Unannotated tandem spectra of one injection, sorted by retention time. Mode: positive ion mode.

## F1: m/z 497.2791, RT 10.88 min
497.278 100
494.567 24
413.094 19
441.219 13
155.032 9
431.109 9
467.121 8
306.934 8
211.086 7
456.111 7

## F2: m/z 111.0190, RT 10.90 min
88.003 100
97.009 87
100.012 59
106.015 26
78.998 25
93.003 25
109.019 23
98.004 21
91.008 17
107.006 16

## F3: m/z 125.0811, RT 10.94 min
115.962 100
78.030 57
80.040 53
123.053 32
115.938 23

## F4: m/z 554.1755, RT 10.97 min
371.101 100
223.064 56
355.068 45
299.061 41
372.098 31
225.041 25
281.051 24
373.105 24
224.061 21
297.088 15

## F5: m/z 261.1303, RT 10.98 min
261.132 100
162.990 13
243.878 10
147.056 9
199.019 8
148.109 8

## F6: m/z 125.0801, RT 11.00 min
125.077 100
115.964 54
116.970 46
114.150 28
108.042 17

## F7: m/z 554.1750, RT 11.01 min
371.099 100
223.063 71
281.051 44
372.103 35
285.009 33
373.096 32
355.071 30
297.080 29
267.003 24
225.040 21

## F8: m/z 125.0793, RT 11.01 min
125.077 100
106.025 19
115.967 18
83.061 16
74.941 11
78.033 10

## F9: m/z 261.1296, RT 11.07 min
261.132 100
221.149 17
187.926 15
239.893 13
237.997 13
183.989 11
195.980 11
214.179 11
219.964 11
244.150 11

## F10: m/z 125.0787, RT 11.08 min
125.079 100
115.961 65
116.967 53
86.006 30
83.058 18

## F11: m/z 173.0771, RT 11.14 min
173.077 100
130.059 18
99.972 10
137.959 8
116.926 7
130.944 7
100.019 3

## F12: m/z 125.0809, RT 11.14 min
116.973 100
115.964 50
83.061 26
96.042 24

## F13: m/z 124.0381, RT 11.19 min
124.038 100
101.950 4
115.962 3
78.987 2

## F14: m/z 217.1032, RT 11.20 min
217.102 100
135.924 10
133.928 10
174.949 9
143.991 6
135.969 6
202.116 6
176.954 6
182.899 4
80.951 4

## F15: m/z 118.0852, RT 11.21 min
118.085 100
94.941 4

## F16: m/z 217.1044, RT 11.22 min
217.102 100
135.924 16
133.930 13
174.952 7
176.949 6
151.948 5
113.024 4
139.998 4
194.952 4
134.982 4

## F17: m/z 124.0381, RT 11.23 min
124.038 100
80.052 5
115.962 2

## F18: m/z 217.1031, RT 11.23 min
217.104 100
133.930 16
174.955 10
135.927 9
158.012 6
151.938 6
80.945 5
134.927 5
192.968 5

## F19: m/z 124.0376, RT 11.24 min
124.038 100
115.965 3
111.062 2
112.954 2
80.046 2

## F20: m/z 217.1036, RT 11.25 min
217.104 100
174.955 17
133.929 10
199.933 6
137.921 6
135.930 5
136.916 5
211.878 5
205.049 4
175.939 4

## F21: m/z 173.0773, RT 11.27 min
173.074 100
130.063 7
154.960 7
128.170 6
149.960 5

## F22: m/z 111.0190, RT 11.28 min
88.004 100
97.008 75
78.998 44
98.003 35
100.013 23
101.010 13
88.999 12
111.020 12
76.078 12
79.998 12

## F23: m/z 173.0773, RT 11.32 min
173.076 100
133.929 24
163.974 13
130.055 10
141.135 9
150.937 8
116.971 7
171.047 6
171.100 5

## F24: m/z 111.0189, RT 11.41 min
88.003 100
109.016 47
97.008 33
100.010 22
98.007 20
79.000 17
91.004 15
79.995 14
102.956 13

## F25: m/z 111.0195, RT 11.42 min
88.003 100
100.012 83
78.998 59
109.016 43
97.010 40
97.994 33
89.001 25
106.021 23
98.010 23
98.996 19

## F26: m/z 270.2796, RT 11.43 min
270.277 100
137.047 9
186.944 5
213.121 5
163.000 4
134.995 4

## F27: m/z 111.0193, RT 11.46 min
88.003 100
97.009 93
100.013 76
78.997 45
83.994 32
109.019 30
106.013 28
87.983 25
99.011 16
89.003 15

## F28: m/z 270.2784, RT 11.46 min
270.281 100
135.002 20
190.001 15
137.031 8
146.994 7
186.949 7
231.004 7
226.248 7
183.102 6
214.047 6

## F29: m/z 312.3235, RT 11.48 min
312.324 100
310.314 18
88.075 12
184.978 8
310.127 7
109.064 6
185.060 6
271.091 6
95.108 5
200.199 5

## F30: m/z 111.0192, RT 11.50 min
88.002 100
79.000 87
100.011 60
97.008 58
106.013 49
100.115 32
101.011 31
91.007 30
97.994 29
88.019 28

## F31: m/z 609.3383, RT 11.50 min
609.335 100
311.300 10
404.743 9
333.193 7
163.152 6
282.260 6
440.314 6
552.622 5
423.764 5
185.058 5

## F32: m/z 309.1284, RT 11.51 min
309.130 100
291.159 40
122.060 25
263.169 24
154.123 23
80.050 19
253.096 17
258.855 17
264.887 17
218.864 15

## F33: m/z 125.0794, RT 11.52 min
125.082 100
80.049 20
115.960 15
94.027 7
116.970 7
84.046 7

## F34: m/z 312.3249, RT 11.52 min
312.321 100
310.133 11
295.227 10
242.200 9
175.988 9
280.152 9
228.102 8
223.128 8
111.079 7
242.842 7

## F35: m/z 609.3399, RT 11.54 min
609.339 100
607.264 19
309.121 18
606.408 11
496.918 10
607.388 10
607.432 7
113.131 7
277.145 7
378.159 7

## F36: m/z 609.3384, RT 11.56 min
609.338 100
309.114 12
607.248 12
321.126 11
607.330 11
607.287 11
607.369 9
605.344 8
570.239 8
133.091 8

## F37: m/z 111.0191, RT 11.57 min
97.008 100
88.003 99
98.005 67
83.997 31
101.013 30
101.096 24
78.997 19

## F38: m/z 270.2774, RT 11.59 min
270.278 100
185.126 14
117.956 10
85.098 9
256.159 9
186.945 8
251.202 8
115.959 8
134.987 7
155.971 7

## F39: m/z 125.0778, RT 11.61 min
125.082 100
115.961 43
116.968 28
80.047 8

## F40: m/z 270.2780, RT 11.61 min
270.279 100
171.790 14
230.945 11
199.023 11
138.087 10
86.061 10
167.043 9
140.947 9
135.006 8
185.082 8

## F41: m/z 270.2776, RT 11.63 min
270.277 100
214.143 10
210.102 9
261.888 8
212.087 7
231.147 7
252.263 7
135.009 7
230.141 7
115.963 6

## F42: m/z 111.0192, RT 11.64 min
88.004 100
97.009 61
100.012 57
109.019 45
98.008 32
106.017 29
91.006 19
83.991 18
109.081 16
111.021 13

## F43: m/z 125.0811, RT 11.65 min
125.080 100
115.965 45
108.955 19
117.962 17
123.052 15

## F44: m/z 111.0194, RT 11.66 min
88.004 100
97.009 92
100.011 76
109.018 49
78.998 39
91.011 27
98.011 24
83.996 17
106.011 9
89.002 8

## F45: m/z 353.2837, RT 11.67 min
353.281 100
209.083 16
220.146 12
277.096 12
119.045 11
337.257 11
205.087 9
212.108 9
351.216 9
109.064 8

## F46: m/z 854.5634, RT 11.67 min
854.570 100
795.492 46
184.074 42
146.979 23
672.508 22
671.499 20
796.490 13
649.528 10
851.559 9
850.596 8

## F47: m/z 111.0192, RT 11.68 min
100.014 100
88.004 82
97.009 56
109.018 40
106.012 27
101.011 18
78.997 17
99.007 17
105.058 16
84.990 11

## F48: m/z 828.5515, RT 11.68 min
828.553 100
184.073 87
645.486 25
146.979 23
769.472 21
770.491 10
185.074 8
646.490 8
124.997 6
623.497 6

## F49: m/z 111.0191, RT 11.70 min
97.009 100
88.003 70
100.011 64
111.015 32
78.996 31
80.000 24
98.002 18
101.004 16
91.002 14
106.014 13

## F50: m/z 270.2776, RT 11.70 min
270.276 100
130.127 5
229.209 5
216.147 4
237.150 4
211.970 3
208.243 3
124.084 3
198.102 3
230.138 2

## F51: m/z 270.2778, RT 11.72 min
270.277 100
115.077 8
187.988 6
213.087 5
99.099 5
147.075 5
268.190 5
135.007 4
148.083 4
190.222 2

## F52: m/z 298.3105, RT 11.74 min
298.312 100
216.133 8
180.085 5
199.093 5
87.084 5
211.052 4
167.105 4
271.137 4
119.084 3
192.841 3

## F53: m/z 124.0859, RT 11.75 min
124.087 100
114.015 3

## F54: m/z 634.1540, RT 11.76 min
634.153 100
373.097 23
358.075 20
374.094 18
357.069 17
448.129 17
223.064 15
227.038 14
266.999 14
356.067 14

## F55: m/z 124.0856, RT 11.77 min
124.086 100
80.048 3
115.962 2
116.964 2

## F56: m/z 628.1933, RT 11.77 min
371.101 100
355.067 83
223.062 48
266.995 38
225.044 29
299.063 28
372.096 25
445.115 23
281.049 21
373.096 17

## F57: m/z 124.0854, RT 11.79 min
124.086 100
115.965 3
80.045 2
78.034 2
82.944 2
81.070 2
116.967 1

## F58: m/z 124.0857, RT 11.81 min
124.085 100
121.083 3

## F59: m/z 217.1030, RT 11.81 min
217.103 100
133.929 36
139.985 11
80.948 10
153.938 9
159.009 9
117.959 7
135.922 7
198.110 7
129.923 6

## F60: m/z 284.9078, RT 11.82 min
243.880 100
233.897 85
261.890 85
230.868 63
283.193 58
259.893 56
103.074 48
135.116 46
177.132 46
251.907 46

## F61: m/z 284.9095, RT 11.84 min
245.879 100
261.892 96
202.096 80
243.884 72
244.865 66
283.134 66
236.232 64
241.898 64
270.889 62
240.875 60

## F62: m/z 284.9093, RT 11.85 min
244.880 100
215.885 93
263.883 93
233.902 78
256.888 63
242.282 57
247.140 56
220.874 50
262.896 50
243.880 44

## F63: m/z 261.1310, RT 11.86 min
261.130 100
259.099 11
232.123 9
230.868 7
147.081 7
208.988 7
259.155 7
243.888 6

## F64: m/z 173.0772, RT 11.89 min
173.077 100
133.927 11
92.902 8
169.952 8
130.058 6
116.968 6
126.091 5

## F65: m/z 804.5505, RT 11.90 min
804.553 100
184.072 49
621.484 34
745.481 17
146.981 17
622.488 10
746.482 9
599.501 5
86.095 4
747.477 3

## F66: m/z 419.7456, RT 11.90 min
184.071 100
213.021 40
180.993 38
167.011 35
361.163 32
181.026 30
205.005 29
155.006 26
177.022 26
235.036 25

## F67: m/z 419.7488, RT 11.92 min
163.014 100
363.160 89
358.163 85
154.999 76
195.034 66
148.993 65
184.071 65
183.044 64
361.166 62
213.015 55

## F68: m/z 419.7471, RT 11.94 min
361.166 100
184.068 93
199.003 36
169.007 33
179.011 31
163.017 28
223.022 28
358.173 28
114.972 27
364.166 27

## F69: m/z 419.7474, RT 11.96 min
163.016 100
184.072 91
361.168 62
419.747 37
371.709 32
131.001 28
199.002 28
211.023 27
173.158 27
109.095 26

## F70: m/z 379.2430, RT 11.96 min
184.073 100
379.244 56
370.237 26
86.094 25
371.238 25
236.982 23
270.013 18
260.240 15
207.097 13
215.994 13

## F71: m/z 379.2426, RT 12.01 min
379.243 100
184.073 98
371.237 59
251.122 31
335.190 19
258.002 18
300.808 16
270.009 16
260.232 15
254.072 14

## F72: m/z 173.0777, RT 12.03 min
173.078 100
133.068 12
98.069 9

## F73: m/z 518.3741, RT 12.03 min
473.317 100
361.191 54
518.372 35
305.126 27
417.256 19
306.136 15
418.258 14
474.315 12
249.063 12
250.070 9

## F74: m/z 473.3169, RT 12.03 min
473.312 100
361.192 62
305.127 35
249.066 27
417.248 22
362.190 15
471.328 12
418.253 8
181.029 8
306.136 7

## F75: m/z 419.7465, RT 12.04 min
184.073 100
124.999 46
362.172 41
361.162 32
301.129 32
263.057 28
142.982 26
176.993 26
265.040 25
191.008 23

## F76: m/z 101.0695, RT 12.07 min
101.070 100
98.005 16

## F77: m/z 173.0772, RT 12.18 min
173.077 100
133.929 17
91.961 6

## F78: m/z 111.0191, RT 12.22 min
88.003 100
100.010 88
97.009 43
89.001 38
111.021 38
97.117 24
109.018 21
98.007 21
87.003 16
96.891 15

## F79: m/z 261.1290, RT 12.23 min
261.131 100
80.947 17
90.977 12
231.860 11
205.116 10
159.078 9
220.879 8
230.875 7
237.902 7

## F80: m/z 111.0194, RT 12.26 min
97.009 100
88.002 97
97.996 57
100.012 52
107.011 33
78.999 32
83.979 30
106.015 28
109.017 28
92.995 19

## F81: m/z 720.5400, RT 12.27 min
720.537 100
184.074 18
685.430 9
718.574 6
717.586 6
364.263 5
85.100 4
185.077 4
439.202 4
663.449 4

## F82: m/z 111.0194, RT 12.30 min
88.003 100
97.007 43
109.018 38
100.013 28
106.013 21
78.999 19
80.994 19
92.008 17
98.006 14
101.013 14

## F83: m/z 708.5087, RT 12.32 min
708.511 100
184.072 79
495.263 70
663.453 70
551.331 50
439.205 49
664.450 31
607.383 29
496.274 28
706.537 28

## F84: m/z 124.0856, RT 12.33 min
124.085 100
115.966 2

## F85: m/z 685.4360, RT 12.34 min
685.437 100
184.072 21
665.458 3
496.270 2
384.136 2
520.578 2
422.055 2
607.079 2
499.428 2
683.493 2

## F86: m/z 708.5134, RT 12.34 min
708.510 100
184.071 55
663.457 47
607.396 40
495.266 37
551.329 36
439.208 34
664.456 22
608.385 19
706.543 13

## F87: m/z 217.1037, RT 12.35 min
217.101 100
174.958 19
133.929 15
151.942 8
184.084 8
90.975 8
176.947 7
200.006 6
153.939 4
157.023 4

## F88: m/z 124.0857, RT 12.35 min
124.085 100
115.963 3
96.044 1
116.970 1
80.047 1

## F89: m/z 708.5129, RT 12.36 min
708.510 100
184.071 55
495.264 52
607.384 47
439.202 40
664.457 39
663.450 38
551.330 24
496.272 15
552.321 14

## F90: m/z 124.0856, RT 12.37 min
124.086 100
115.960 3
84.053 2

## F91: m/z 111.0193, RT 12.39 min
88.003 100
97.008 36
100.013 30
91.006 15
93.000 13
78.999 13
88.999 7
92.001 7

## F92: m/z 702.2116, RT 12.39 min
184.073 100
371.100 87
355.070 55
223.064 47
445.121 42
299.062 37
281.048 28
297.080 23
356.068 23
225.043 23

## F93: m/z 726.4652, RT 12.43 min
685.434 100
686.438 40
687.438 11
184.073 9
724.546 5
87.044 4
663.454 3
723.536 3
724.509 3
664.457 3

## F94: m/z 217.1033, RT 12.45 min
217.104 100
135.925 37
133.931 17
176.951 13
200.143 12
90.976 11
169.933 10
135.070 9
80.944 8
174.958 7

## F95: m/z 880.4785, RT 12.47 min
305.979 100
880.478 65
184.072 19
306.981 17
217.102 14
878.482 11
878.583 8
307.978 7
215.132 6
322.024 5

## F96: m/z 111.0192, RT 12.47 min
97.010 100
88.003 83
83.995 68
89.001 65
101.017 43
98.009 32
106.011 30
106.884 30
109.016 24
100.012 23

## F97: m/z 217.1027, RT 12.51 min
217.102 100
175.955 15
133.930 11
90.976 10
84.042 10
153.930 7
203.104 7

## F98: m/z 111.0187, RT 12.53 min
88.004 100
97.008 80
78.998 63
100.013 47
101.012 44
91.013 28
83.995 24
109.018 20
106.015 18

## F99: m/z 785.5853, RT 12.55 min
184.072 100
782.563 15
783.571 7
647.502 7
781.557 7
785.584 7
146.981 5
185.077 5
124.999 3
722.486 2

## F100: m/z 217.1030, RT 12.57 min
217.104 100
133.928 14
135.923 8
174.954 7
153.941 7
176.951 6
159.092 4
192.963 4
146.077 3

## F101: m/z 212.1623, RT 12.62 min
130.086 100
140.027 54
142.062 54
151.062 50
170.189 48
195.132 48
197.102 46
171.197 38
183.937 29

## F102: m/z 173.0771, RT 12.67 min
173.078 100
130.056 18

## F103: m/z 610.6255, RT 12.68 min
565.567 100
282.278 96
310.309 78
299.306 32
327.339 31
566.566 20
311.314 20
281.293 15
283.285 12
309.325 11

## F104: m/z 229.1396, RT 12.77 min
229.139 100
168.174 11
116.961 10
108.041 10
201.085 9
164.972 9
74.934 7
186.941 6
90.978 6
145.950 6

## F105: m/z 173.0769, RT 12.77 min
173.076 100
130.062 20
116.098 15
156.099 13

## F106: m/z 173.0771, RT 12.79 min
173.077 100
130.062 22
151.979 10

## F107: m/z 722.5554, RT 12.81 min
722.553 100
184.072 13
685.435 5
720.582 3
719.581 2
719.537 2
720.476 2
185.077 1
719.491 1
637.551 1

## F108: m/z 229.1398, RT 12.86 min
229.140 100
145.951 18
184.881 14
187.986 13
80.945 11
141.978 9
211.123 9
185.210 8
186.107 8
118.968 7

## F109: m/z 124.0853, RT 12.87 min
124.086 100
115.965 2
111.086 1
83.060 1

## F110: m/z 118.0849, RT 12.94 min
118.086 100
97.011 8

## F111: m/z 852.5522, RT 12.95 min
852.556 100
669.485 68
184.070 57
793.485 42
146.980 27
794.481 20
243.207 18
149.133 17
780.553 16
848.528 14

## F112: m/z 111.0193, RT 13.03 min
88.005 100
100.013 76
97.010 64
78.999 57
93.000 31
98.005 31
79.993 28
83.997 27
109.021 25
111.019 20

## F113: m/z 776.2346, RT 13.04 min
184.073 100
355.067 34
371.097 30
299.063 26
223.062 21
356.071 18
281.050 15
266.997 15
359.023 12
445.119 11

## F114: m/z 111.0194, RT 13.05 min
88.003 100
97.007 63
100.013 39
78.998 27
83.996 14
92.005 14
88.999 13
97.994 9

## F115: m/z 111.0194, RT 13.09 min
88.003 100
97.008 53
100.011 48
98.008 24
109.021 23
78.997 22
91.008 19
83.996 18
100.869 11
91.988 9

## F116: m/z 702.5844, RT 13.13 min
184.072 100
540.535 38
522.520 29
284.293 16
523.528 14
541.542 8
266.280 6
702.576 6
256.263 6
504.514 5

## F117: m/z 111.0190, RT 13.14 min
88.003 100
97.007 100
100.012 65
109.014 47
98.004 39
78.997 32
101.011 27
106.013 27
97.976 21
88.999 16

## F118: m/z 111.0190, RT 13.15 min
97.009 100
100.013 91
88.003 81
109.019 40
98.002 19
91.003 14
79.000 13
106.013 11
111.015 9
79.995 8

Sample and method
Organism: Mus musculus
MS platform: Bruker impact HD (Q-TOF)
Time: embryonic day 15.5
Data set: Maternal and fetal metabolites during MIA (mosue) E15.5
